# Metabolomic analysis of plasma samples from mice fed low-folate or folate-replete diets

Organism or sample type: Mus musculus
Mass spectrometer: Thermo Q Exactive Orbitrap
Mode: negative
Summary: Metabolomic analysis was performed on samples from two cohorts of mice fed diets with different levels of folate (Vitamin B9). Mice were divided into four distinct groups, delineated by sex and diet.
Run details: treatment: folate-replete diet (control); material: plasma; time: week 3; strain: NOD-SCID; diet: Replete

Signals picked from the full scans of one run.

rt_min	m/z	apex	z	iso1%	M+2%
8.82	425.065	2.6e5	-	-	-
8.82	75.009	2.4e5	-	-	-
8.82	142.051	1.6e5	-	-	-
8.82	98.025	1.5e5	-	-	-
8.82	216.945	1.2e5	-	-	-
8.82	427.061	1.1e5	-	-	-
8.82	136.892	1.1e5	-	-	-
8.82	185.082	9.3e4	-	-	-
8.82	154.869	5.3e4	-	-	-
8.84	80.965	4.0e5	-	-	-
8.84	134.895	3.1e5	-	-	-
8.84	162.839	3.0e5	-	-	-
8.84	260.981	2.8e5	-	-	-
8.84	258.983	2.6e5	-	-	-
8.84	160.842	2.5e5	-	-	-
8.84	116.035	1.5e5	-	-	-
8.84	173.830	1.4e5	-	-	-
8.84	88.004	1.3e5	-	-	-
8.84	293.076	1.3e5	-	-	-
8.84	164.837	9.0e4	-	-	-
8.84	143.072	8.7e4	-	-	-
8.84	211.974	8.7e4	-	-	-
8.84	82.954	8.2e4	-	-	-
8.84	192.024	5.1e4	-	-	-
8.86	74.025	1.4e5	-	-	-
8.86	468.154	1.1e5	-	-	-
8.86	169.087	7.7e4	-	-	-
8.86	295.074	5.9e4	-	-	-
8.88	195.811	3.6e5	-	-	-
8.88	139.007	1.8e5	-	-	-
8.88	227.202	1.0e5	-	-	-
8.88	305.104	9.1e4	-	-	-
8.88	378.074	9.0e4	-	-	-
8.88	352.029	8.2e4	-	-	-
8.88	91.778	6.7e4	-	-	-
8.88	367.291	5.4e4	-	-	-
8.88	96.009	4.8e4	-	-	-
8.88	113.061	4.1e4	-	-	-
8.90	306.101	3.2e5	-	-	-
8.90	199.805	2.9e5	-	-	-
8.90	103.999	9.3e4	-	-	-
8.90	350.032	9.2e4	-	-	-
8.90	146.025	5.9e4	-	-	-
8.92	95.014	3.3e5	-	-	-
8.92	367.130	2.4e5	-	-	-
8.92	165.020	2.4e5	-	-	-
8.92	125.900	2.3e5	-	-	-
8.92	110.073	1.1e5	-	-	-
8.92	78.959	8.4e4	-	-	-
8.92	302.102	7.4e4	-	-	-
8.92	887.821	7.4e4	-	-	-
8.92	176.010	6.4e4	-	-	-
8.92	191.068	6.2e4	-	-	-
8.92	306.077	5.5e4	-	-	-
8.94	162.071	2.8e5	-	-	-
8.94	137.036	1.7e5	-	-	-
8.94	888.022	1.6e5	-	-	-
8.94	152.996	1.4e5	-	-	-
8.94	370.114	1.3e5	-	-	-
8.94	397.080	7.7e4	-	-	-
8.94	221.033	7.3e4	-	-	-
8.94	342.112	5.7e4	-	-	-
8.94	280.237	5.6e4	-	-	-
8.94	214.019	5.4e4	-	-	-
8.94	141.092	5.0e4	-	-	-
8.96	188.021	3.0e5	-	-	-
8.96	226.049	2.6e5	-	-	-
8.96	155.060	1.7e5	-	-	-
8.96	436.160	1.7e5	-	-	-
8.96	190.018	1.0e5	-	-	-
8.96	284.268	9.4e4	-	-	-
8.96	223.029	8.8e4	-	-	-
8.96	74.991	8.2e4	-	-	-
8.96	118.080	7.5e4	-	-	-
8.96	136.052	7.5e4	-	-	-
8.96	118.041	6.5e4	-	-	-
8.96	420.177	5.7e4	-	-	-
8.96	250.146	5.7e4	-	-	-
8.96	335.091	5.3e4	-	-	-
8.96	192.989	4.7e4	-	-	-
8.98	328.118	3.9e5	-	-	-
8.98	316.117	2.6e5	-	-	-
8.98	334.127	2.2e5	-	-	-
8.98	212.021	1.7e5	-	-	-
8.98	411.166	1.6e5	-	-	-
8.98	343.138	1.2e5	-	-	-
8.98	554.213	7.9e4	-	-	-
8.98	110.025	6.1e4	-	-	-
8.98	136.041	5.0e4	-	-	-
8.98	396.097	4.8e4	-	-	-
8.98	127.020	4.8e4	-	-	-
8.98	183.103	4.7e4	-	-	-
8.98	198.955	4.4e4	-	-	-
8.98	177.093	4.2e4	-	-	-
9.00	283.114	2.3e5	-	-	-
9.00	807.384	1.4e5	-	-	-
9.00	807.474	1.2e5	-	-	-
9.00	162.077	9.5e4	-	-	-
9.00	196.073	7.7e4	-	-	-
9.00	445.125	7.6e4	-	-	-
